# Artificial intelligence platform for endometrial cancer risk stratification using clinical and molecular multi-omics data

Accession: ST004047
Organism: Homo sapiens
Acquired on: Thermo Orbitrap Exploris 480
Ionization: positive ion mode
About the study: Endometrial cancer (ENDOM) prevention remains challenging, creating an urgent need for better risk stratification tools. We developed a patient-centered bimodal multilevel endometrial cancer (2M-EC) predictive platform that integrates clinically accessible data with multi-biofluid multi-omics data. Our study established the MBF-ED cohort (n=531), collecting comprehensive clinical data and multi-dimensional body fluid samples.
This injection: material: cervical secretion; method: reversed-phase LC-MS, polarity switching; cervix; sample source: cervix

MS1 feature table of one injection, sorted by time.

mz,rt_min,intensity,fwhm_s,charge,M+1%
415.254,4.00,2.7e6,4,1,17
116.986,4.00,2.4e6,14,-,-
453.209,4.00,1.1e6,3,-,-
556.309,4.00,7.6e5,5,-,-
448.251,4.00,5.8e5,4,-,-
426.270,4.00,3.9e5,7,-,-
215.139,4.00,3.0e5,16,-,-
382.243,4.00,2.8e5,4,-,-
689.372,4.00,2.6e5,3,-,-
998.302,4.02,3.3e6,5,-,-
695.072,4.02,2.8e6,4,-,-
104.992,4.02,2.3e6,13,-,-
159.033,4.02,2.2e6,96,-,-
619.192,4.02,1.8e6,2,-,-
124.024,4.02,1.5e6,129,-,-
997.500,4.02,1.4e6,5,-,-
97.991,4.02,1.4e6,101,-,-
618.942,4.02,1.3e6,3,2,40
157.975,4.02,1.1e6,255,-,-
1002.498,4.02,1.0e6,5,-,-
1001.697,4.02,7.0e5,5,-,-
676.637,4.02,6.8e5,5,-,-
78.866,4.02,6.7e5,3,-,-
1000.893,4.02,6.6e5,4,1,88
1005.490,4.02,6.2e5,4,-,-
1004.289,4.02,5.7e5,3,1,76
479.249,4.02,5.5e5,6,-,-
1004.689,4.02,4.8e5,3,-,-
1004.489,4.02,4.7e5,5,-,-
373.244,4.02,4.6e5,3,-,-
128.951,4.02,4.6e5,99,-,-
491.223,4.02,4.6e5,3,-,-
458.296,4.02,4.1e5,4,-,-
1008.885,4.02,3.8e5,6,1,69
676.780,4.02,3.5e5,5,-,-
820.755,4.02,3.3e5,3,-,-
336.153,4.02,3.2e5,3,-,-
300.155,4.02,2.5e5,6,-,-
710.507,4.03,4.1e6,5,-,-
998.101,4.03,4.0e6,5,-,-
621.068,4.03,3.9e6,5,1,22
997.700,4.03,3.5e6,4,1,41
694.928,4.03,2.3e6,4,-,-
695.215,4.03,2.1e6,3,-,-
80.050,4.03,2.1e6,35,-,-
621.945,4.03,2.1e6,4,-,-
998.502,4.03,2.0e6,5,-,-
84.081,4.03,1.9e6,15,-,-
88.023,4.03,1.7e6,21,-,-
694.785,4.03,1.5e6,5,-,-
98.512,4.03,1.4e6,74,-,-
619.067,4.03,1.3e6,3,-,-
1001.294,4.03,1.2e6,3,1,81
695.358,4.03,1.2e6,4,-,-
1001.093,4.03,1.2e6,3,1,101
92.010,4.03,1.0e6,4,-,-
110.390,4.03,8.9e5,5,-,-
110.412,4.03,8.6e5,5,-,-
92.029,4.03,8.4e5,5,-,-
78.898,4.03,8.2e5,3,-,-
165.051,4.03,8.2e5,108,-,-
695.500,4.03,8.0e5,3,-,-
1002.898,4.03,8.0e5,3,-,-
91.992,4.03,7.2e5,5,-,-
694.642,4.03,7.2e5,5,-,-
1005.690,4.03,6.9e5,3,-,-
110.435,4.03,6.6e5,5,-,-
92.048,4.03,6.5e5,5,-,-
110.368,4.03,6.5e5,5,-,-
831.918,4.03,6.4e5,3,3,83
695.644,4.03,6.3e5,3,-,-
810.581,4.03,5.8e5,3,-,-
834.414,4.03,4.6e5,3,-,-
810.415,4.03,4.5e5,3,-,-
1004.888,4.03,4.2e5,7,-,-
219.170,4.03,4.1e5,5,-,-
707.787,4.03,3.9e5,3,-,-
1007.093,4.03,3.9e5,3,-,-
92.066,4.03,3.8e5,4,-,-
831.409,4.03,3.6e5,3,3,190
110.457,4.03,3.6e5,5,-,-
352.186,4.03,3.6e5,3,-,-
336.191,4.03,3.1e5,3,-,-
110.345,4.03,2.7e5,3,-,-
825.419,4.03,2.6e5,4,-,-
329.007,4.03,2.3e5,6,-,-
196.094,4.04,3.6e6,4,1,12
82.537,4.04,1.9e6,15,-,-
269.147,4.04,1.8e6,7,-,-
156.102,4.04,1.8e6,4,-,-
1001.495,4.04,7.4e5,6,-,-
128.107,4.04,7.2e5,4,-,-
1005.892,4.04,6.0e5,4,-,-
139.075,4.04,5.8e5,5,-,-
618.816,4.04,5.6e5,4,2,118
383.708,4.04,5.6e5,3,-,-
191.995,4.04,4.8e5,101,-,-
707.503,4.04,4.7e5,5,-,-
1004.087,4.04,4.7e5,5,-,-
174.112,4.04,4.6e5,3,-,-
